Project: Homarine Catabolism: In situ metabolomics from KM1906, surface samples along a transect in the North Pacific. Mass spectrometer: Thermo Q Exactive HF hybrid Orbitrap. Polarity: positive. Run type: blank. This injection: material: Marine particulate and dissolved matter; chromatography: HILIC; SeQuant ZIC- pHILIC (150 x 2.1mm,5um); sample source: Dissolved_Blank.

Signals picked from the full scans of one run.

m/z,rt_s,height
69.045,771,4.2e4
416.847,771,3.6e4
117.102,771,2.0e4
158.096,771,1.9e4
334.090,771,1.8e4
105.070,771,1.7e4
135.067,771,1.5e4
134.096,771,1.5e4
126.091,771,1.5e4
274.910,772,2.8e4
375.887,772,2.0e4
120.081,772,1.9e4
84.081,772,1.8e4
101.079,772,1.7e4
396.395,772,1.7e4
210.196,773,2.0e4
70.041,773,1.9e4
300.977,773,1.8e4
182.027,773,1.4e4
99.056,774,7.2e4
109.076,774,1.8e4
169.086,774,1.7e4
477.869,775,2.1e4
124.051,775,2.1e4
227.304,775,2.0e4
378.862,776,4.4e4
77.039,776,3.6e4
140.107,776,2.0e4
129.957,776,1.9e4
195.122,776,1.8e4
121.101,776,1.6e4
230.175,776,1.6e4
322.867,777,2.5e4
452.881,777,1.9e4
219.936,777,1.9e4
127.087,777,1.9e4
130.065,777,1.9e4
195.088,777,1.8e4
212.033,777,1.7e4
333.055,777,1.7e4
153.077,777,1.6e4
356.279,777,1.5e4
288.289,778,1.5e4
318.028,778,1.5e4
114.066,779,2.1e4
335.978,780,3.7e4
214.904,780,1.8e4
156.102,780,1.6e4
141.102,780,1.6e4
340.348,780,1.5e4
275.142,780,1.5e4
401.887,781,6.1e4
109.101,781,4.0e4
234.133,781,2.0e4
230.248,781,1.8e4
185.154,781,1.5e4
344.892,781,1.5e4
268.249,782,3.0e4
314.886,782,2.0e4
124.041,782,1.9e4
369.135,782,1.8e4
360.852,782,1.7e4
596.878,782,1.5e4
364.867,783,1.5e4
353.906,783,2.8e4
300.885,784,8.0e4
275.928,784,4.0e4
338.870,784,3.3e4
480.862,784,2.2e4
357.880,784,2.1e4
316.954,784,2.1e4
380.859,784,1.9e4
124.040,784,1.6e4
158.117,784,1.6e4
476.891,785,2.5e4
460.854,785,1.9e4
213.279,785,1.9e4
202.922,786,7.4e4
121.101,790,1.6e4
620.780,791,1.6e4
458.913,792,1.6e4
212.212,792,1.5e4
198.965,792,1.5e4
78.956,793,3.8e4
227.305,793,1.7e4
357.098,794,1.7e4
136.112,794,1.7e4
158.096,794,1.6e4
522.203,795,3.2e4
296.918,795,1.8e4
202.933,795,1.7e4
140.107,795,1.4e4
60.058,796,5.9e4
556.842,796,2.7e4
354.939,796,1.7e4
106.972,797,2.1e4
381.880,797,2.0e4
186.944,797,2.2e4
122.006,798,3.2e4
527.158,798,3.1e4
